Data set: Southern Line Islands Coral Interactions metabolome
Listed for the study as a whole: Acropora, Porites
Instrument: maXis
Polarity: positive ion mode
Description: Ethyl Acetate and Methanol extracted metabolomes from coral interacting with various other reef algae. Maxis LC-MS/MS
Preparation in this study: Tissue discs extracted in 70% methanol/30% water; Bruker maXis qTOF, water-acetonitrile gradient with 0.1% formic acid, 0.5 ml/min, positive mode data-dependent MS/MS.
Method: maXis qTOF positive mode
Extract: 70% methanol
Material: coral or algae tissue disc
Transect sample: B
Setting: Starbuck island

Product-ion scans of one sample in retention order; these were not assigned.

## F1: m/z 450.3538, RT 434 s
138.0331 [167]
147.0211 [271]
149.0942 [199]
151.0717 [160]
179.0682 [160]
207.0994 [164]
239.0721 [167]
294.3246 [160]
307.1487 [206]
333.2350 [160]
385.2964 [174]
388.2400 [189]
390.2859 [214]
406.2248 [192]
419.0573 [167]
432.3230 [1000]
433.3289 [441]
448.3039 [238]

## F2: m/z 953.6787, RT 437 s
225.1225 [131]
279.1249 [107]
297.3188 [93]
303.1852 [145]
427.2832 [107]
447.2513 [97]
462.2548 [112]
466.3061 [161]
488.3114 [1000]
489.3148 [364]
510.2870 [107]
510.4534 [95]
532.3757 [147]
533.3794 [102]
603.3837 [107]
639.3680 [100]
668.2605 [100]
864.9595 [95]

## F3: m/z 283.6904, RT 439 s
98.9883 [450]
103.0733 [387]
109.0603 [396]
109.0956 [406]
125.0931 [387]
136.9303 [1000]
152.1087 [406]
154.9448 [541]
175.1144 [432]
188.9195 [469]
192.9514 [423]
197.0733 [450]
210.9271 [712]
210.9691 [441]
215.2357 [423]
223.1415 [504]
227.1284 [450]
281.1377 [423]

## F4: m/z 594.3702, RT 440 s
104.1069 [686]
149.1310 [379]
222.0219 [419]
223.1384 [387]
233.1154 [419]
307.1915 [427]
319.2272 [484]
350.1664 [411]
351.6728 [395]
374.1086 [419]
386.1849 [468]
393.1982 [427]
433.2182 [403]
446.2467 [395]
489.2556 [1000]
497.7988 [427]
504.8041 [427]
592.4030 [387]

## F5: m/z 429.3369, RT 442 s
122.1054 [687]
135.0561 [582]
155.1102 [612]
170.0906 [806]
175.1427 [881]
190.0887 [761]
211.9682 [582]
223.0068 [582]
239.1058 [971]
243.8907 [866]
305.2434 [687]
311.2864 [1000]
312.3152 [747]
352.8744 [597]
399.1869 [597]
411.2302 [687]
427.2646 [627]
427.3566 [672]

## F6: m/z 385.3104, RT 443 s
123.1137 [1000]
133.0832 [564]
161.8523 [526]
161.9891 [551]
175.0582 [500]
181.1272 [526]
194.1050 [500]
229.9978 [564]
231.0676 [513]
253.0544 [539]
256.9446 [628]
259.8272 [667]
285.9456 [564]
321.3808 [487]
347.1432 [513]
355.1808 [602]
358.2408 [500]
382.3360 [526]

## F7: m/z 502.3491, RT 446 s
164.9209 [493]
165.0871 [300]
176.9926 [757]
245.1141 [307]
251.1336 [314]
278.1414 [329]
297.2604 [357]
312.1537 [322]
338.2607 [307]
344.9374 [379]
382.2280 [371]
445.3379 [421]
457.2912 [357]
459.2860 [1000]
460.2778 [536]
460.3267 [300]
461.2825 [300]
500.3489 [314]

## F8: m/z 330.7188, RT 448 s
121.0652 [542]
146.9342 [506]
151.0569 [494]
161.0989 [590]
161.1281 [554]
184.0780 [626]
192.9617 [470]
203.1002 [518]
229.1056 [554]
235.0484 [494]
242.9034 [494]
245.1046 [482]
284.1818 [470]
285.2935 [723]
287.3276 [602]
291.2172 [566]
329.1910 [1000]
329.2141 [867]

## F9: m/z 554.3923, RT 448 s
125.1015 [747]
153.0966 [694]
175.1164 [613]
181.1262 [893]
186.1197 [640]
215.1503 [694]
230.1189 [613]
239.1767 [680]
242.9964 [627]
309.2066 [653]
315.1427 [720]
331.2034 [613]
426.2753 [667]
467.2187 [680]
534.3895 [653]
548.4404 [773]
551.4370 [653]
552.3390 [1000]

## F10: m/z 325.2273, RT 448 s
75.0218 [297]
104.9996 [326]
105.0710 [304]
107.0819 [304]
110.0704 [304]
119.0848 [1000]
132.8884 [275]
134.9869 [348]
147.1178 [283]
155.1080 [348]
167.0457 [384]
173.0970 [341]
179.0417 [304]
211.0336 [442]
219.0686 [326]
224.9553 [304]
256.0846 [312]
289.1053 [319]

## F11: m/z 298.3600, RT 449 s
104.1078 [384]
109.0995 [472]
110.0955 [304]
118.9178 [1000]
123.1105 [392]
136.9247 [272]
137.0948 [272]
141.0923 [328]
167.0056 [280]
169.0774 [296]
171.1099 [272]
186.9191 [352]
192.9537 [448]
194.9703 [320]
195.9679 [344]
221.0202 [416]
222.9448 [320]
246.0812 [320]

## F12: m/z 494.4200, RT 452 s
121.0980 [276]
131.0888 [164]
150.0666 [299]
157.0923 [168]
168.0777 [1000]
179.1082 [179]
198.1807 [164]
219.1274 [168]
269.7019 [190]
318.0574 [187]
341.6956 [168]
365.1496 [213]
375.2518 [209]
458.9781 [190]
475.3680 [194]
476.3835 [246]
477.3994 [280]
491.3835 [187]
